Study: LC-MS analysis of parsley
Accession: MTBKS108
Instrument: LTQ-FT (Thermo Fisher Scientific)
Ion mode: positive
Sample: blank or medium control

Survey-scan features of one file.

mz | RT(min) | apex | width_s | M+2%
199.029 | 55.54 | 3.9e3 | 9 | -
614.348 | 55.58 | 4.4e3 | 16 | -
552.914 | 55.58 | 4.0e3 | 20 | -
691.125 | 55.61 | 8.6e3 | 11 | -
502.638 | 55.61 | 6.2e3 | 16 | -
614.337 | 55.69 | 7.3e3 | 25 | -
394.925 | 55.69 | 4.8e3 | 43 | -
614.328 | 55.73 | 1.0e4 | 22 | -
552.897 | 55.73 | 9.2e3 | 22 | -
789.848 | 55.73 | 5.2e3 | 25 | -
552.905 | 55.76 | 6.7e3 | 27 | -
552.880 | 55.84 | 1.1e4 | 11 | -
502.622 | 55.84 | 6.9e3 | 9 | -
460.738 | 55.84 | 3.9e3 | 20 | -
198.185 | 55.87 | 4.5e3 | 47 | -
394.931 | 55.87 | 4.3e3 | 25 | -
789.826 | 55.91 | 5.6e3 | 16 | -
460.745 | 55.91 | 4.1e3 | 67 | -
614.314 | 55.95 | 1.1e4 | 16 | -
552.871 | 56.02 | 7.9e3 | 11 | -
789.806 | 56.02 | 4.6e3 | 9 | -
502.606 | 56.06 | 5.1e3 | 14 | -
614.324 | 56.21 | 1.2e4 | 14 | -
552.896 | 56.21 | 6.8e3 | 13 | -
1382.173 | 56.21 | 5.2e3 | 16 | -
1105.756 | 56.21 | 3.9e3 | 11 | -
552.869 | 56.29 | 8.3e3 | 13 | -
691.078 | 56.29 | 7.6e3 | 31 | -
324.207 | 56.33 | 1.2e4 | 43 | -
614.328 | 56.33 | 6.1e3 | 7 | -
614.300 | 56.36 | 9.8e3 | 13 | -
502.612 | 56.36 | 5.6e3 | 11 | -
552.878 | 56.40 | 9.2e3 | 18 | -
198.185 | 56.44 | 4.7e3 | 25 | -
614.311 | 56.55 | 1.1e4 | 20 | -
789.825 | 56.55 | 5.2e3 | 16 | -
219.174 | 56.59 | 5.9e3 | 9 | -
1105.740 | 56.59 | 4.5e3 | 25 | -
264.232 | 56.62 | 4.1e3 | 18 | -
552.862 | 56.62 | 4.1e3 | 42 | -
391.284 | 56.66 | 5.6e3 | 121 | -
614.301 | 56.70 | 1.1e4 | 9 | -
614.292 | 56.73 | 9.4e3 | 14 | -
502.605 | 56.73 | 4.9e3 | 27 | -
394.914 | 56.73 | 4.0e3 | 11 | -
691.077 | 56.77 | 8.0e3 | 16 | -
1105.727 | 56.77 | 4.6e3 | 16 | -
614.277 | 56.81 | 5.0e3 | 16 | -
552.853 | 56.81 | 4.8e3 | 18 | -
198.185 | 56.88 | 4.3e3 | 18 | -
614.333 | 56.96 | 6.1e3 | 22 | -
614.319 | 57.00 | 1.1e4 | 16 | -
552.889 | 57.00 | 9.9e3 | 25 | -
691.108 | 57.00 | 8.4e3 | 20 | -
502.627 | 57.03 | 6.9e3 | 16 | -
394.921 | 57.03 | 4.2e3 | 34 | -
789.815 | 57.11 | 5.0e3 | 22 | -
1105.724 | 57.11 | 4.1e3 | 11 | -
552.897 | 57.15 | 8.7e3 | 25 | -
502.633 | 57.15 | 5.6e3 | 25 | -
691.092 | 57.22 | 8.4e3 | 16 | -
552.879 | 57.26 | 8.4e3 | 33 | -
614.296 | 57.30 | 9.7e3 | 25 | -
552.868 | 57.30 | 8.4e3 | 11 | -
691.080 | 57.30 | 8.0e3 | 9 | -
614.288 | 57.33 | 7.6e3 | 16 | -
789.802 | 57.33 | 5.2e3 | 13 | -
249.206 | 57.33 | 4.2e3 | 40 | -
394.907 | 57.33 | 4.1e3 | 11 | -
198.185 | 57.37 | 4.6e3 | 18 | -
552.913 | 57.48 | 6.2e3 | 18 | -
691.129 | 57.48 | 5.2e3 | 9 | -
502.645 | 57.48 | 4.0e3 | 13 | -
502.636 | 57.52 | 4.6e3 | 9 | -
691.117 | 57.56 | 7.5e3 | 9 | -
552.893 | 57.60 | 7.8e3 | 9 | -
394.914 | 57.63 | 3.9e3 | 18 | -
614.304 | 57.67 | 8.4e3 | 14 | -
1105.720 | 57.67 | 4.1e3 | 20 | -
1105.743 | 57.75 | 4.4e3 | 23 | -
324.207 | 57.78 | 1.3e4 | 67 | -
552.895 | 57.86 | 9.0e3 | 19 | -
691.108 | 57.89 | 8.3e3 | 21 | -
502.632 | 57.89 | 5.7e3 | 19 | -
198.185 | 57.89 | 4.4e3 | 59 | -
789.831 | 57.94 | 5.3e3 | 34 | -
921.461 | 57.94 | 4.1e3 | 25 | -
691.084 | 57.98 | 8.5e3 | 12 | -
691.095 | 58.02 | 7.9e3 | 16 | -
552.876 | 58.06 | 8.1e3 | 48 | -
614.325 | 58.13 | 1.1e4 | 18 | -
552.902 | 58.20 | 9.8e3 | 22 | -
249.206 | 58.24 | 4.1e3 | 27 | -
691.088 | 58.28 | 8.8e3 | 13 | -
198.185 | 58.28 | 4.8e3 | 47 | -
614.315 | 58.31 | 1.0e4 | 13 | -
502.639 | 58.35 | 6.8e3 | 31 | -
394.934 | 58.35 | 4.3e3 | 29 | -
368.606 | 58.35 | 4.1e3 | 22 | -
789.850 | 58.39 | 5.5e3 | 24 | -
